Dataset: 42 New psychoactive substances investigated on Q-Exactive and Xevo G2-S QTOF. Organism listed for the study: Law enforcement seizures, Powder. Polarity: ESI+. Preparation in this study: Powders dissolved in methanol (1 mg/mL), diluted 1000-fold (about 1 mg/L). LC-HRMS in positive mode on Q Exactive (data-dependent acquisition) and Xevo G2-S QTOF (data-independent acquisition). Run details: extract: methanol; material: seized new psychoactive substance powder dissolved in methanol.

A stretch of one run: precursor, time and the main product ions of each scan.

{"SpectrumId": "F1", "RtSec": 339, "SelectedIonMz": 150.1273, "x": [68.9834,73.0663,82.0145,86.9942,89.0612,100.0248,101.0265,105.0037,110.0103,118.0353,123.0150,128.0194,129.0221,134.0604,146.0298,150.1277], "intensity": [4,2,11,14,40,40,3,20,10,18,3,100,10,8,23,68]}

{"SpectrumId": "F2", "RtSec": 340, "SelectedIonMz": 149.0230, "x": [64.9280,82.0152,86.9940,89.0611,100.0247,105.0049,105.9552,110.0101,118.0362,123.9644,124.9692,124.9781,128.0193,146.0296,146.9821,149.0236], "intensity": [23,4,4,11,14,7,6,4,4,100,4,3,37,10,5,5]}

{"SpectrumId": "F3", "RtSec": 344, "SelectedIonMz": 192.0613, "x": [59.0499,68.9836,82.0144,86.9942,100.0247,101.0268,105.0048,110.0103,118.0351,128.0193,129.0221,130.0184,146.0297,147.0326,148.0292,151.0352,166.9837], "intensity": [3,3,6,7,15,2,8,12,5,100,16,11,23,4,2,8,3]}

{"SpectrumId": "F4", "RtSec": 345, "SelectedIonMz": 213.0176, "x": [84.9603,88.0770,88.9532,90.9981,92.1146,92.1198,99.0456,102.9716,106.9580,106.9645,125.9877,129.9804,137.0963,143.9987,147.9917,172.8687], "intensity": [87,22,100,3,8,4,5,16,4,14,20,13,4,25,23,4]}

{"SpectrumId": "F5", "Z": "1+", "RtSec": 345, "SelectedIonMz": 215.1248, "x": [77.8926,84.9610,85.9064,88.0768,88.9539,92.9457,92.9511,99.0454,111.0452,135.0925,143.9979,155.0717,173.0829,181.1242,215.1250], "intensity": [5,50,6,15,7,7,33,7,13,6,10,9,15,10,100]}

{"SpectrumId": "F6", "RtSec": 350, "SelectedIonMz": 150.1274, "x": [59.0504,68.9835,82.0145,86.9933,89.0602,100.0247,101.0265,105.0037,110.0104,118.0351,123.0153,126.9770,128.0193,129.0221,134.0601,135.1048,146.0316,150.1277], "intensity": [3,6,12,14,42,42,3,30,11,18,6,5,100,11,12,2,26,74]}

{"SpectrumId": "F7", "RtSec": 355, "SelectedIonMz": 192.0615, "x": [59.0500,68.9836,82.0152,86.9942,100.0259,101.0268,105.0048,110.0103,118.0351,128.0193,129.0221,130.0184,146.0297,147.0329,148.0293,151.0355,166.9836], "intensity": [4,3,6,7,16,2,6,13,6,100,16,11,23,4,3,7,3]}

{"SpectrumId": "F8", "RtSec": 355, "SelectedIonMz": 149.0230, "x": [64.9280,82.0144,86.9942,89.0603,100.0247,105.0036,105.9543,110.0091,118.0364,123.9644,124.9693,128.0193,146.0297,146.9803,149.0252], "intensity": [24,5,4,10,14,9,6,5,6,100,6,35,9,5,4]}

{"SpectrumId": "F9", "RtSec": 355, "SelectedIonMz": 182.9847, "x": [72.9384,84.9602,97.9700,98.9846,99.0453,102.9707,113.9639,120.9819,125.9878,127.0170,131.9741,141.9493,141.9602,143.9967,155.0489,159.9694,162.0092], "intensity": [6,100,3,22,2,19,61,3,9,9,27,3,14,21,3,21,2]}

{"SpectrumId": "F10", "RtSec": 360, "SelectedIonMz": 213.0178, "x": [53.9641,84.9603,85.9642,88.0764,88.9532,93.0709,102.9711,106.9648,125.9877,129.9800,143.9969,147.9897,151.8497,162.0104,171.1517,186.1133,195.1245], "intensity": [3,100,3,25,94,5,10,18,18,6,42,29,3,3,4,4,5]}

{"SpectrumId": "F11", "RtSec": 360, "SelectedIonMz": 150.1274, "x": [68.9835,82.0151,86.9933,89.0602,100.0247,105.0035,110.0102,118.0352,123.0151,128.0193,129.0220,134.0601,146.0296,147.0326,148.1126,150.1276], "intensity": [5,11,16,39,39,20,11,13,4,100,7,10,21,2,2,87]}

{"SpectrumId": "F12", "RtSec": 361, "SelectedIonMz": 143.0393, "x": [59.0613,62.9299,70.0140,79.0185,88.0237,100.1125,103.9572,120.0239,121.9664], "intensity": [4,15,2,12,11,3,7,2,100]}

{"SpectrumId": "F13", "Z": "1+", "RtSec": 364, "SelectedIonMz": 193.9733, "x": [59.0505,68.9836,82.0144,84.0127,86.9942,88.9918,89.0603,100.0247,101.0269,102.0223,105.0037,106.0055,107.0023,110.0089,112.0078,113.9653,118.0366,123.0151,128.0193,129.0223,130.0184,131.9752,146.0298,147.0328,148.0293,151.0354,153.0343], "intensity": [4,5,9,3,12,5,11,22,4,9,13,5,4,12,4,5,7,3,100,29,38,3,22,7,7,8,3]}

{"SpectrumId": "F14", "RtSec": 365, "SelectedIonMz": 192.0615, "x": [59.0501,68.9837,82.0153,86.9943,100.0248,105.0037,110.0103,118.0352,128.0194,129.0221,130.0185,146.0298,147.0330,148.0293,151.0356,166.9814], "intensity": [3,2,5,7,15,7,12,4,100,15,12,21,4,3,7,2]}

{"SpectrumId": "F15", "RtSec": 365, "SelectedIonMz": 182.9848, "x": [56.9434,56.9659,72.9386,84.9604,90.9490,95.0866,97.9701,98.9846,102.9709,113.1085,113.9640,120.9823,123.0816,125.9865,127.0171,131.9744,141.9585,143.9969,155.0474,159.9690,165.0934], "intensity": [4,2,7,100,2,2,4,24,19,2,61,8,4,14,10,26,14,25,3,19,2]}

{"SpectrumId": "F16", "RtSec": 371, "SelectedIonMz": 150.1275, "x": [59.0501,68.9835,82.0153,86.9942,89.0602,100.0248,101.0266,105.0036,110.0092,118.0352,123.0155,123.9657,128.0194,129.0207,134.0602,135.1054,146.0298,150.1277], "intensity": [2,6,7,14,42,44,2,22,11,19,6,2,100,9,10,2,26,79]}

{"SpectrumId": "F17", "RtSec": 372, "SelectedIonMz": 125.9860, "x": [81.0711,84.9602,99.0813,102.9715,124.0777,124.0870], "intensity": [5,28,4,5,16,100]}

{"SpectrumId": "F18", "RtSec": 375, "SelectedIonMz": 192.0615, "x": [59.0501,68.9836,82.0152,86.9943,100.0248,101.0270,105.0037,110.0103,118.0352,128.0193,129.0221,130.0185,146.0298,147.0332,148.0292,151.0355,166.9838], "intensity": [3,3,5,6,15,2,7,12,5,100,16,12,24,4,2,8,3]}

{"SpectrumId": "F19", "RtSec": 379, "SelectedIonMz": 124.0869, "x": [56.9659,79.0184,80.0426,81.0713,83.0615,84.9609,88.0238,106.0662,122.0966,124.0870], "intensity": [5,11,1,1,2,2,17,2,65,100]}

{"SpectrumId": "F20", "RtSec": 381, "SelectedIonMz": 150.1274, "x": [68.9835,73.0660,82.0144,86.9933,89.0612,100.0248,105.0036,110.0103,118.0350,123.0150,123.9652,126.9766,128.0193,129.0219,134.0600,135.1054,146.0298,148.1133,150.1276], "intensity": [8,2,10,16,35,36,23,15,18,4,2,2,100,10,12,2,21,2,79]}

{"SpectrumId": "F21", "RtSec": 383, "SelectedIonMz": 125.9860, "x": [58.0663,81.0712,84.9611,124.0409,124.0871], "intensity": [4,3,17,4,100]}

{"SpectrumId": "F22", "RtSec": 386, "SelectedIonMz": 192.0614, "x": [59.0500,68.9836,82.0143,86.9942,100.0248,105.0037,110.0090,118.0351,128.0194,129.0204,130.0184,146.0298,147.0311,148.0291,151.0356,166.9815], "intensity": [3,2,5,6,16,7,13,5,100,15,11,22,4,3,7,3]}

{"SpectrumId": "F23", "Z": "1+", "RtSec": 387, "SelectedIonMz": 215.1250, "x": [84.9612,88.0768,88.9536,92.9512,102.9713,110.9616,143.9982,155.0716,163.1134,173.0822,210.1481,213.1483,215.1255], "intensity": [32,9,7,29,9,9,8,14,7,11,6,9,100]}

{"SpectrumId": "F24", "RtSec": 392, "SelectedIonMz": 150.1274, "x": [68.9836,82.0153,86.9943,89.0602,100.0248,101.0265,105.0037,110.0104,118.0365,123.0154,123.0416,128.0193,129.0220,134.0618,135.1053,146.0297,148.1136,150.1277], "intensity": [5,11,13,30,41,2,23,11,17,6,2,100,9,9,2,24,3,84]}

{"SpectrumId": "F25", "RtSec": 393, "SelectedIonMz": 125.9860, "x": [55.0077,58.0662,81.0711,83.0616,84.9611,124.0779,124.0871], "intensity": [2,5,5,4,14,13,100]}

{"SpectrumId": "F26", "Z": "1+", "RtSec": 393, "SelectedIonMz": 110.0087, "x": [69.0459,70.0663,108.0824], "intensity": [20,31,100]}

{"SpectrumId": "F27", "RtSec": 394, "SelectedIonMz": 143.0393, "x": [59.0613,62.9299,79.0185,88.0237,100.1136,103.9572,120.0239,121.9663], "intensity": [3,13,10,11,2,8,2,100]}

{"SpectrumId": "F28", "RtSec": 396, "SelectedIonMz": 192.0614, "x": [59.0499,68.9835,82.0152,86.9942,100.0247,105.0047,110.0102,118.0352,128.0193,129.0220,130.0183,146.0296,147.0327,148.0292,151.0355,166.9834], "intensity": [3,3,5,6,14,7,12,5,100,16,13,24,3,3,8,3]}

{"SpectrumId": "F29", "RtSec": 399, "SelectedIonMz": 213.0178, "x": [81.0711,84.9603,88.0763,88.9531,102.9716,106.9645,116.0477,118.9330,125.9873,129.9807,132.9036,143.9967,147.9896,165.1810,166.0025], "intensity": [4,78,20,100,11,16,3,3,6,12,3,22,24,3,3]}

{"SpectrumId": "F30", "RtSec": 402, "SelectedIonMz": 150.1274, "x": [68.9833,73.0659,82.0145,86.9941,89.0602,100.0247,101.0266,105.0037,110.0092,118.0350,123.0148,128.0193,129.0222,134.0599,146.0316,148.1132,150.1277], "intensity": [3,3,10,15,38,48,2,24,13,21,3,100,10,11,24,3,95]}

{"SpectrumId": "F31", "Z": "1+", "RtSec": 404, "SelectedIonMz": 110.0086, "x": [70.0658,82.9123,108.0810], "intensity": [89,12,100]}

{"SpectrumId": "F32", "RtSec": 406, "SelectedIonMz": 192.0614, "x": [59.0501,68.9830,82.0144,86.9942,100.0248,105.0037,110.0090,118.0352,128.0194,129.0221,130.0167,146.0298,147.0329,148.0291,151.0354,166.9836], "intensity": [4,3,5,7,16,7,12,5,100,16,11,22,4,3,8,3]}

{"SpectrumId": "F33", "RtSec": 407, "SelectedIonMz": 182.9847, "x": [72.9385,84.9603,90.9489,97.9702,98.9847,102.9706,111.9695,113.1088,113.9640,120.9821,123.0815,125.9867,127.0173,131.9742,141.9583,143.9969,159.9694,162.0088], "intensity": [9,100,4,4,22,26,2,2,74,4,3,13,10,23,15,18,16,3]}

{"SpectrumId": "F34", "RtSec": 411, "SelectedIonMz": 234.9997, "x": [58.9888,60.9612,101.0609,152.9492,155.0729,170.9578,194.0991,217.1099,218.1143], "intensity": [5,6,13,75,7,100,16,31,7]}

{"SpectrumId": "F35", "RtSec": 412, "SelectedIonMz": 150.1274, "x": [68.9836,82.0152,86.9942,89.0603,100.0248,101.0263,105.0037,110.0103,118.0351,123.0143,123.9652,128.0194,129.0206,134.0603,146.0297,148.1137,150.1277], "intensity": [7,14,18,39,42,3,24,11,17,3,3,100,12,9,30,3,94]}

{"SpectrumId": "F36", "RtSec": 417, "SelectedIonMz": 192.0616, "x": [59.0500,68.9836,82.0153,86.9943,100.0248,101.0268,105.0037,110.0090,118.0352,128.0194,129.0221,130.0185,146.0298,147.0312,148.0291,151.0354,166.9814], "intensity": [3,3,7,8,14,2,7,12,6,100,16,12,23,4,3,7,2]}

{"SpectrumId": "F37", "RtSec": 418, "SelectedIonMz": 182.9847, "x": [60.9590,72.0820,72.9384,84.9603,90.9491,95.0866,98.9846,102.9707,107.0867,113.1087,113.9639,120.9819,123.0816,125.9878,127.0168,131.9744,139.1247,141.9603,143.9968,154.9927,159.9691,162.0087,179.0445], "intensity": [2,2,3,100,3,3,18,21,2,3,61,3,4,10,8,22,3,9,25,2,18,3,2]}

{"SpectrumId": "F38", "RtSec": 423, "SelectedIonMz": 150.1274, "x": [68.9833,73.0662,82.0152,86.9933,87.0453,89.0602,100.0258,101.0266,105.0036,110.0102,118.0351,123.0153,123.9655,128.0193,129.0222,134.0600,135.1054,146.0298,148.1129,150.1276], "intensity": [3,3,12,10,2,36,39,5,22,11,15,7,3,96,10,10,3,25,4,100]}

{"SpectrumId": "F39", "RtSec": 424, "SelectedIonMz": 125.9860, "x": [50.9824,58.0663,74.9177,79.9270,81.0708,84.9609,121.9132,124.0407,124.0778,124.0871], "intensity": [2,3,3,2,3,14,3,4,15,100]}

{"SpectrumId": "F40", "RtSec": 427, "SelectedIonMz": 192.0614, "x": [59.0500,68.9836,82.0144,86.9942,100.0247,101.0267,105.0036,110.0102,118.0352,128.0193,129.0221,130.0184,146.0297,147.0330,148.0292,151.0356,166.9815], "intensity": [3,3,5,7,15,2,7,13,5,100,15,11,22,4,2,7,2]}

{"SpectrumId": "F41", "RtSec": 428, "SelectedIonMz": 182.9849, "x": [56.9435,56.9660,72.9385,84.9603,97.0661,98.9856,102.9707,113.1084,113.9639,120.9821,125.9874,127.0169,131.9745,141.9601,143.9969,159.9696,182.9880], "intensity": [2,4,9,100,2,20,17,2,53,4,10,9,26,9,24,15,2]}

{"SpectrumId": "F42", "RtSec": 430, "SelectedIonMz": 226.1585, "x": [52.9434,84.9603,90.9772,100.1134,101.1365,109.8607,113.9652,117.9809,121.1291,130.8605,131.9758,141.9594,143.9984,158.9654,159.9714,162.0083,166.0435,209.1542,226.1591], "intensity": [2,24,85,9,2,2,14,4,2,2,3,5,12,4,11,5,8,3,100]}

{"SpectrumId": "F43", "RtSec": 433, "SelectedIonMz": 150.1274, "x": [68.9836,82.0144,86.9941,89.0602,100.0247,105.0048,110.0102,118.0350,123.0150,123.9658,124.9692,128.0193,129.0223,134.0599,146.0296,148.1129,150.1276], "intensity": [7,11,14,37,43,27,9,20,3,3,3,100,11,11,25,3,100]}

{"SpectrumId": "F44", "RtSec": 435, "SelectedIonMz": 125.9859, "x": [58.0661,83.0613,84.9610,109.0773,124.0407,124.0778,124.0871], "intensity": [3,3,11,2,3,15,100]}

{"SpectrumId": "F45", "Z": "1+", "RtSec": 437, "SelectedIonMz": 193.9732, "x": [59.0504,68.9837,82.0152,84.0127,86.9942,87.9946,88.9917,89.0602,100.0248,101.0267,102.0225,105.0036,106.0054,107.0023,110.0102,112.0073,113.9653,118.0365,120.0339,128.0193,129.0222,130.0184,133.0868,146.0297,147.0313,148.0294,151.0352], "intensity": [5,4,10,4,14,2,4,9,26,7,9,14,2,5,11,2,4,8,4,100,30,38,3,24,8,8,8]}

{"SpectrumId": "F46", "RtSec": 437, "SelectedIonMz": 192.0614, "x": [59.0500,68.9836,82.0153,86.9943,100.0258,101.0268,105.0036,110.0103,118.0351,128.0193,129.0221,130.0184,146.0297,147.0331,148.0292,151.0353,166.9837], "intensity": [3,3,6,7,15,2,8,11,6,100,16,11,23,4,3,8,3]}

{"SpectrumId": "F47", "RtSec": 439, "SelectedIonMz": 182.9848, "x": [56.9435,60.9590,72.0821,72.9384,81.0712,84.9603,92.1148,92.1198,97.9698,98.9846,102.9719,113.1084,113.9640,117.9811,120.9819,123.0814,125.9880,127.0170,131.9743,139.1241,141.9605,143.9969,159.9690,162.0087], "intensity": [2,2,2,4,3,100,3,2,3,28,19,3,57,2,4,2,12,8,24,2,9,21,17,2]}

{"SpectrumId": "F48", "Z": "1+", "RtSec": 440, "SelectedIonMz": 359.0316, "x": [55.0852,67.0953,70.9772,74.9574,90.9778,105.8954,150.1126,179.0236,289.3117,359.0323], "intensity": [1,1,1,1,2,1,1,1,1,100]}

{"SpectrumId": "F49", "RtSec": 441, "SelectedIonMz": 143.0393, "x": [59.0612,62.9298,70.0132,79.0184,88.0237,100.1124,103.9559,120.0237,121.9663], "intensity": [3,13,3,11,9,3,7,2,100]}

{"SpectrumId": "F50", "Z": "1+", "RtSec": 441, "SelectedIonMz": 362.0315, "x": [90.9782,92.1169,313.9473,360.0350,362.0326], "intensity": [9,31,6,40,100]}

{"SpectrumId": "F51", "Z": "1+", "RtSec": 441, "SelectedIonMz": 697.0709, "x": [358.9904,359.0322,360.0354,360.9871,361.0293,362.0325,363.0275], "intensity": [5,100,23,4,78,11,6]}
